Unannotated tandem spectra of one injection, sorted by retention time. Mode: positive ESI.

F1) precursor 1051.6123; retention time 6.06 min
• productMz: 674.2939; ab: 12
• productMz: 561.3002; ab: 29
• productMz: 538.3073; ab: 30
• productMz: 537.3031; ab: 100
• productMz: 535.2963; ab: 22
• productMz: 502.3297; ab: 13
• productMz: 481.3431; ab: 12
• productMz: 480.3463; ab: 15
• productMz: 353.2688; ab: 15
• productMz: 261.2180; ab: 17

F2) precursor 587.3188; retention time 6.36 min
• productMz: 587.3173; ab: 100
• productMz: 459.2471; ab: 24
• productMz: 425.2685; ab: 12
• productMz: 406.3010; ab: 12
• productMz: 303.1372; ab: 13
• productMz: 247.1319; ab: 13
• productMz: 244.2776; ab: 13
• productMz: 190.0456; ab: 11
• productMz: 185.1340; ab: 13
• productMz: 96.0911; ab: 11

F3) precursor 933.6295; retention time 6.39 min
• productMz: 587.3071; ab: 8
• productMz: 519.3293; ab: 11
• productMz: 498.3440; ab: 12
• productMz: 497.3421; ab: 53
• productMz: 496.3365; ab: 100
• productMz: 494.3675; ab: 8
• productMz: 482.2555; ab: 9
• productMz: 438.3002; ab: 12
• productMz: 104.1047; ab: 8
• productMz: 86.0921; ab: 8

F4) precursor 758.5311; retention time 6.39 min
• productMz: 482.2568; ab: 18
• productMz: 441.2548; ab: 12
• productMz: 439.2976; ab: 32
• productMz: 438.2952; ab: 49
• productMz: 419.2761; ab: 12
• productMz: 345.2378; ab: 14
• productMz: 322.2445; ab: 35
• productMz: 321.2397; ab: 100
• productMz: 266.2819; ab: 15
• productMz: 104.1117; ab: 13

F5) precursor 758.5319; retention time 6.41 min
• productMz: 439.3077; ab: 14
• productMz: 438.2997; ab: 35
• productMz: 421.2317; ab: 37
• productMz: 383.2160; ab: 13
• productMz: 365.2007; ab: 16
• productMz: 345.2327; ab: 15
• productMz: 323.2520; ab: 14
• productMz: 322.2438; ab: 46
• productMz: 321.2432; ab: 100
• productMz: 104.1047; ab: 16

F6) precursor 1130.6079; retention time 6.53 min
• productMz: 985.6744; ab: 7
• productMz: 574.3143; ab: 7
• productMz: 504.3532; ab: 10
• productMz: 486.8467; ab: 5
• productMz: 484.3672; ab: 6
• productMz: 483.4144; ab: 6
• productMz: 483.3646; ab: 24
• productMz: 482.3586; ab: 100
• productMz: 415.2863; ab: 8
• productMz: 389.3013; ab: 22

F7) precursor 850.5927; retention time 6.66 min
• productMz: 507.3382; ab: 4
• productMz: 506.3466; ab: 4
• productMz: 505.3440; ab: 30
• productMz: 504.3411; ab: 100
• productMz: 503.3245; ab: 5
• productMz: 502.3265; ab: 7
• productMz: 446.2723; ab: 7
• productMz: 445.2638; ab: 32
• productMz: 255.2348; ab: 6
• productMz: 104.1032; ab: 19

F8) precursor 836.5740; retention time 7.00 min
• productMz: 510.2910; ab: 46
• productMz: 505.3362; ab: 12
• productMz: 489.3135; ab: 44
• productMz: 488.3768; ab: 12
• productMz: 488.3093; ab: 100
• productMz: 445.2691; ab: 78
• productMz: 427.2757; ab: 17
• productMz: 400.2561; ab: 12
• productMz: 309.9301; ab: 13
• productMz: 83.0898; ab: 12

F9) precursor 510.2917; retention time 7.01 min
• productMz: 510.2903; ab: 29
• productMz: 467.2476; ab: 30
• productMz: 450.2369; ab: 21
• productMz: 449.2380; ab: 100
• productMz: 429.3203; ab: 26
• productMz: 184.0724; ab: 23
• productMz: 168.9836; ab: 20
• productMz: 167.9766; ab: 41
• productMz: 104.1228; ab: 16
• productMz: 104.1034; ab: 17

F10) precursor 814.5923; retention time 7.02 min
• productMz: 488.3079; ab: 15
• productMz: 467.3307; ab: 51
• productMz: 466.3265; ab: 100
• productMz: 448.3164; ab: 23
• productMz: 350.2727; ab: 14
• productMz: 349.2701; ab: 47
• productMz: 313.3301; ab: 15
• productMz: 312.3273; ab: 18
• productMz: 294.3158; ab: 16
• productMz: 155.0101; ab: 12

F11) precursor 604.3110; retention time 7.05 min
• productMz: 547.3479; ab: 29
• productMz: 546.3529; ab: 38
• productMz: 543.3006; ab: 14
• productMz: 510.3057; ab: 13
• productMz: 489.2962; ab: 12
• productMz: 488.2839; ab: 39
• productMz: 487.2800; ab: 100
• productMz: 331.1408; ab: 13
• productMz: 146.9828; ab: 19
• productMz: 104.1055; ab: 53

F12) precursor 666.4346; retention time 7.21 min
• productMz: 663.4690; ab: 20
• productMz: 608.3655; ab: 53
• productMz: 607.3589; ab: 100
• productMz: 563.3350; ab: 43
• productMz: 425.2801; ab: 17
• productMz: 357.2404; ab: 25
• productMz: 195.0134; ab: 13
• productMz: 171.1410; ab: 16
• productMz: 146.1013; ab: 12
• productMz: 46.0491; ab: 14

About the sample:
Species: Porites
Instrument: maXis
Study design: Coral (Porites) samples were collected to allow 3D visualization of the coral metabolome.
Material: coral tissue
Study: 3D Coral Metabolomics
